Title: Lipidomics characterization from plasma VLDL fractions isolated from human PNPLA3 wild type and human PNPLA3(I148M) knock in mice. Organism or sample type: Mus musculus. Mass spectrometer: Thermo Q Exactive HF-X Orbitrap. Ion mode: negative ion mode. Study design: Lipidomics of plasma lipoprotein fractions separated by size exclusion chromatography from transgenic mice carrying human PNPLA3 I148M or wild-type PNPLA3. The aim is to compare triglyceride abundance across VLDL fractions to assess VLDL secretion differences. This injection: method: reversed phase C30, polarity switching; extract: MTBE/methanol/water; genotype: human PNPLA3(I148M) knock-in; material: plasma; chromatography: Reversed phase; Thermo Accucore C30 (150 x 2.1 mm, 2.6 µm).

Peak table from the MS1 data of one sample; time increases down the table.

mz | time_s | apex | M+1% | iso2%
480.9606 | 218 | 5.3e4 | - | -
588.8351 | 218 | 5.2e4 | - | -
236.9295 | 219 | 8.5e4 | - | -
426.8864 | 219 | 8.1e4 | - | -
522.9100 | 219 | 7.0e4 | - | -
369.8784 | 220 | 1.7e5 | - | -
492.8560 | 220 | 7.5e4 | - | -
582.9088 | 221 | 7.7e4 | - | -
285.9091 | 221 | 7.5e4 | - | -
212.9789 | 221 | 5.1e4 | - | -
204.9565 | 222 | 6.6e4 | - | -
514.8937 | 222 | 4.9e4 | - | -
239.9029 | 223 | 6.6e4 | - | -
506.8722 | 223 | 6.0e4 | - | -
249.2139 | 224 | 7.0e4 | - | -
505.9038 | 224 | 4.8e4 | - | -
681.4185 | 226 | 6.2e4 | - | -
250.9805 | 226 | 6.0e4 | - | -
227.0280 | 227 | 6.0e4 | - | -
452.9234 | 229 | 6.4e4 | - | -
638.8132 | 229 | 5.6e4 | - | -
248.9441 | 230 | 2.0e5 | - | -
248.8300 | 230 | 7.8e4 | - | -
556.8711 | 230 | 6.7e4 | - | -
504.8759 | 230 | 5.9e4 | - | -
680.4153 | 231 | 1.8e5 | - | -
249.1158 | 231 | 7.1e4 | - | -
348.8573 | 231 | 6.5e4 | - | -
212.9649 | 231 | 6.1e4 | - | -
272.8987 | 231 | 6.0e4 | - | -
247.7948 | 232 | 7.1e4 | - | -
590.8981 | 232 | 6.6e4 | - | -
616.8699 | 232 | 5.0e4 | - | -
456.8980 | 233 | 7.9e4 | - | -
262.9896 | 233 | 6.7e4 | - | -
542.8532 | 233 | 5.4e4 | - | -
204.9565 | 233 | 5.0e4 | - | -
492.8560 | 234 | 6.6e4 | - | -
534.8661 | 234 | 5.6e4 | - | -
610.8425 | 236 | 8.2e4 | - | -
248.8290 | 236 | 6.9e4 | - | -
346.9972 | 236 | 5.5e4 | - | -
224.9520 | 237 | 9.7e4 | - | -
304.9144 | 238 | 6.6e4 | - | -
229.0508 | 238 | 6.2e4 | - | -
249.1202 | 238 | 5.0e4 | - | -
371.8763 | 239 | 9.0e4 | - | -
249.0100 | 239 | 9.7e4 | - | -
396.8916 | 240 | 5.6e4 | - | -
312.9200 | 240 | 4.9e4 | - | -
844.9476 | 241 | 8.9e4 | - | -
640.8099 | 241 | 7.7e4 | - | -
574.3942 | 243 | 4.8e4 | - | -
212.9790 | 244 | 6.2e4 | - | -
230.0416 | 244 | 5.1e4 | - | -
504.8771 | 245 | 5.4e4 | - | -
249.0036 | 246 | 2.0e5 | - | -
248.9494 | 246 | 1.5e5 | - | -
638.8126 | 246 | 7.0e4 | - | -
356.9141 | 246 | 5.4e4 | - | -
227.9066 | 247 | 7.5e4 | - | -
424.8885 | 248 | 1.3e5 | - | -
349.8735 | 248 | 1.0e5 | - | -
250.9806 | 249 | 7.5e4 | - | -
272.0510 | 249 | 5.0e4 | - | -
371.1190 | 249 | 4.9e4 | - | -
586.8379 | 250 | 7.7e4 | - | -
540.9237 | 250 | 7.6e4 | - | -
239.9028 | 250 | 5.0e4 | - | -
248.9450 | 251 | 1.7e5 | - | -
348.8574 | 251 | 8.1e4 | - | -
514.9215 | 253 | 8.4e4 | - | -
248.8303 | 253 | 7.6e4 | - | -
634.8811 | 253 | 5.4e4 | - | -
522.9095 | 254 | 6.0e4 | - | -
348.8826 | 254 | 5.9e4 | - | -
294.9540 | 255 | 5.6e4 | - | -
224.9480 | 255 | 1.1e5 | - | -
304.9144 | 255 | 5.8e4 | - | -
621.8676 | 255 | 5.7e4 | - | -
249.1172 | 256 | 6.9e4 | - | -
301.5258 | 256 | 6.1e4 | - | -
316.9613 | 256 | 4.8e4 | - | -
607.8523 | 257 | 6.5e4 | - | -
249.2142 | 257 | 6.3e4 | - | -
394.8913 | 257 | 5.5e4 | - | -
480.9612 | 258 | 5.0e4 | - | -
249.0049 | 259 | 2.1e5 | - | -
338.2710 | 259 | 1.9e5 | - | -
353.9548 | 259 | 6.2e4 | - | -
222.8976 | 260 | 6.5e4 | - | -
572.8218 | 260 | 6.3e4 | - | -
380.9311 | 261 | 5.1e4 | - | -
247.7949 | 263 | 5.2e4 | - | -
490.8592 | 265 | 6.8e4 | - | -
534.9313 | 265 | 6.4e4 | - | -
244.0554 | 266 | 5.2e4 | - | -
492.8560 | 268 | 8.0e4 | - | -
658.8199 | 268 | 6.3e4 | - | -
346.8844 | 269 | 6.6e4 | - | -
